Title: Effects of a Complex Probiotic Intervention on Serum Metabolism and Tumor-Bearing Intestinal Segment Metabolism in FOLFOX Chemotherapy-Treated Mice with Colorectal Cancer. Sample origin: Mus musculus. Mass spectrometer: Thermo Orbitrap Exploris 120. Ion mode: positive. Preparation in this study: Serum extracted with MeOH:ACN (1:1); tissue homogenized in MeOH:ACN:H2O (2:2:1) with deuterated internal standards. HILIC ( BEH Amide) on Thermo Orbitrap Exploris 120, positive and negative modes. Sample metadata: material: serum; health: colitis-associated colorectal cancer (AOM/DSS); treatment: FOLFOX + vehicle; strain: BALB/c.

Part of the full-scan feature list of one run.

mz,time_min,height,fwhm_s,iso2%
436.726,3.09,5.9e4,4,-
356.778,3.09,5.5e4,3,-
141.005,3.09,5.1e4,12,-
174.124,3.10,1.8e6,4,-
227.043,3.10,1.4e6,3,-
189.087,3.10,9.0e5,2,-
70.065,3.10,7.4e5,10,-
293.113,3.10,6.2e5,5,-
229.155,3.10,5.5e5,10,-
188.128,3.10,5.0e5,9,-
241.155,3.10,4.4e5,9,-
373.133,3.10,3.6e5,3,-
98.071,3.10,2.9e5,7,-
130.050,3.10,2.0e5,3,-
123.055,3.10,1.3e5,4,-
168.077,3.10,1.0e5,9,-
73.084,3.10,5.6e4,9,-
158.129,3.10,5.5e4,10,-
87.067,3.10,5.4e4,8,-
141.066,3.11,2.8e6,6,-
174.113,3.11,7.9e5,3,-
320.207,3.11,1.8e5,2,-
310.176,3.11,1.2e5,3,-
266.152,3.11,7.6e4,10,-
266.054,3.11,6.6e4,6,-
193.962,3.11,6.0e4,3,-
158.973,3.11,5.9e4,12,-
318.191,3.11,5.7e4,3,-
116.066,3.11,4.5e4,6,-
197.140,3.13,1.4e5,12,-
100.076,3.13,1.0e5,12,-
167.049,3.13,8.3e4,12,-
116.986,3.13,8.2e4,12,-
228.098,3.13,6.8e4,9,-
117.102,3.13,6.4e4,9,-
170.129,3.13,4.8e4,12,-
318.118,3.13,4.7e4,11,-
111.055,3.14,1.5e6,9,-
130.097,3.14,1.0e6,13,-
74.096,3.14,8.4e5,12,-
127.098,3.14,5.1e5,9,20
97.076,3.14,3.0e5,12,-
110.071,3.14,2.6e5,4,-
112.087,3.14,2.5e5,13,-
89.071,3.14,1.8e5,9,-
95.060,3.14,1.8e5,8,-
99.092,3.14,1.5e5,12,-
171.076,3.14,1.4e5,9,-
89.035,3.14,1.2e5,9,-
125.071,3.14,1.2e5,12,-
213.123,3.14,1.2e5,6,-
139.098,3.14,1.0e5,9,-
156.077,3.14,9.8e4,4,-
228.160,3.14,9.5e4,5,-
142.086,3.14,8.9e4,9,-
257.124,3.14,8.7e4,5,-
97.040,3.14,8.7e4,8,-
85.076,3.14,8.7e4,9,-
145.108,3.14,8.1e4,9,-
445.184,3.14,7.7e4,11,-
200.997,3.14,7.4e4,12,-
135.121,3.14,7.2e4,13,-
169.061,3.14,6.5e4,9,-
139.123,3.14,6.0e4,12,-
158.154,3.14,5.9e4,12,-
160.097,3.14,5.8e4,11,-
100.039,3.14,5.8e4,6,-
148.097,3.14,5.4e4,10,-
126.066,3.14,5.2e4,9,-
120.081,3.14,5.2e4,12,-
152.022,3.14,5.1e4,10,-
182.032,3.14,4.9e4,12,-
83.060,3.15,7.0e5,12,-
101.071,3.15,3.8e5,9,-
131.118,3.15,3.3e5,5,-
114.091,3.15,2.1e5,15,-
108.056,3.15,1.7e5,9,-
147.113,3.15,1.4e5,12,-
126.055,3.15,1.4e5,12,-
116.082,3.15,1.2e5,11,-
129.066,3.15,9.9e4,9,-
87.055,3.15,9.7e4,11,-
99.055,3.15,9.0e4,12,-
227.139,3.15,8.7e4,4,-
154.061,3.15,7.5e4,10,-
125.107,3.15,7.2e4,12,-
180.102,3.15,6.4e4,5,-
128.082,3.15,6.4e4,9,-
162.113,3.17,1.0e6,3,-
164.074,3.17,6.8e5,3,5
147.048,3.17,5.9e5,3,-
245.150,3.17,2.2e5,3,-
451.211,3.17,1.8e5,3,-
225.207,3.17,1.0e5,12,-
199.180,3.17,8.8e4,13,-
526.431,3.17,8.7e4,9,-
279.093,3.17,8.0e4,12,-
233.915,3.17,7.3e4,8,-
202.180,3.17,6.4e4,12,-
524.371,3.17,6.1e4,9,-
161.092,3.17,5.7e4,8,-
391.284,3.17,5.4e4,12,-
703.575,3.17,5.3e4,12,-
327.078,3.17,4.4e4,12,-
90.055,3.18,1.9e6,3,-
171.017,3.18,8.1e5,3,-
155.043,3.18,6.3e5,3,-
274.274,3.18,3.8e5,12,-
375.099,3.18,3.1e5,5,-
202.119,3.18,1.4e5,9,-
402.098,3.18,1.3e5,5,-
85.029,3.18,1.2e5,3,-
442.194,3.18,1.2e5,3,-
446.136,3.18,1.2e5,5,-
758.569,3.18,1.0e5,9,-
281.090,3.18,1.0e5,9,-
179.118,3.18,1.0e5,11,-
203.150,3.18,8.9e4,9,-
304.061,3.18,8.7e4,7,-
216.134,3.18,8.5e4,11,-
786.601,3.18,8.5e4,10,-
685.204,3.18,8.3e4,11,-
614.484,3.18,8.0e4,9,-
570.458,3.18,8.0e4,9,-
686.202,3.18,7.4e4,9,-
496.340,3.18,7.3e4,10,-
290.269,3.18,7.2e4,11,-
482.405,3.18,6.6e4,8,-
72.044,3.18,6.6e4,4,-
432.280,3.18,6.4e4,10,-
506.278,3.18,6.4e4,9,-
540.447,3.18,6.3e4,9,-
760.583,3.18,6.0e4,11,-
584.473,3.18,5.9e4,10,-
611.185,3.18,5.9e4,12,-
338.342,3.18,5.8e4,12,-
758.222,3.18,5.4e4,10,-
476.306,3.18,5.4e4,9,-
331.061,3.18,5.3e4,6,-
658.510,3.18,5.2e4,9,-
208.156,3.18,5.0e4,11,-
174.128,3.18,5.0e4,8,-
213.028,3.18,4.8e4,4,-
520.334,3.18,4.6e4,8,-
624.237,3.18,4.6e4,12,-
806.570,3.18,4.5e4,9,-
536.165,3.18,4.5e4,10,-
204.134,3.19,2.7e6,5,-
76.075,3.19,1.3e6,3,-
124.039,3.19,9.4e5,3,-
294.038,3.19,5.5e5,3,-
175.119,3.19,5.0e5,9,-
146.980,3.19,1.8e5,10,-
189.160,3.19,1.7e5,12,-
114.055,3.19,1.5e5,9,-
246.134,3.19,1.5e5,9,-
176.128,3.19,1.4e5,3,-
213.087,3.19,1.1e5,8,-
106.086,3.19,1.1e5,11,-
86.060,3.19,1.0e5,6,-
140.118,3.19,9.7e4,11,-
144.066,3.19,9.5e4,12,-
152.071,3.19,9.3e4,11,-
173.071,3.19,8.0e4,11,-
215.139,3.19,7.4e4,9,-
228.196,3.19,7.2e4,10,-
147.076,3.19,6.9e4,6,-
137.107,3.19,6.8e4,11,-
344.228,3.19,6.4e4,9,-
276.196,3.19,6.4e4,5,-
235.913,3.19,6.1e4,7,-
236.103,3.19,5.9e4,6,-
157.097,3.19,5.8e4,9,-
102.055,3.19,5.8e4,12,-
170.096,3.19,5.3e4,12,-
239.114,3.19,5.1e4,8,-
289.125,3.19,5.0e4,6,-
217.118,3.19,5.0e4,5,-
283.175,3.19,4.9e4,9,-
111.066,3.19,4.8e4,10,-
337.143,3.19,4.7e4,8,-
332.162,3.19,4.6e4,9,-
163.050,3.19,4.6e4,10,-
628.500,3.19,4.5e4,9,-
172.097,3.19,4.4e4,10,-
263.175,3.19,4.4e4,11,-
127.050,3.20,5.6e5,4,-
283.140,3.20,2.2e5,4,-
153.088,3.20,1.7e5,9,-
75.055,3.20,1.5e5,10,-
200.176,3.20,1.2e5,5,-
81.045,3.20,1.2e5,12,-
139.062,3.20,1.0e5,8,-
122.081,3.20,9.6e4,9,-
136.062,3.20,7.2e4,11,-
269.053,3.20,6.5e4,7,-
195.123,3.20,5.6e4,10,-
133.097,3.20,5.6e4,6,-
166.051,3.20,5.4e4,12,-
231.098,3.20,4.8e4,9,-
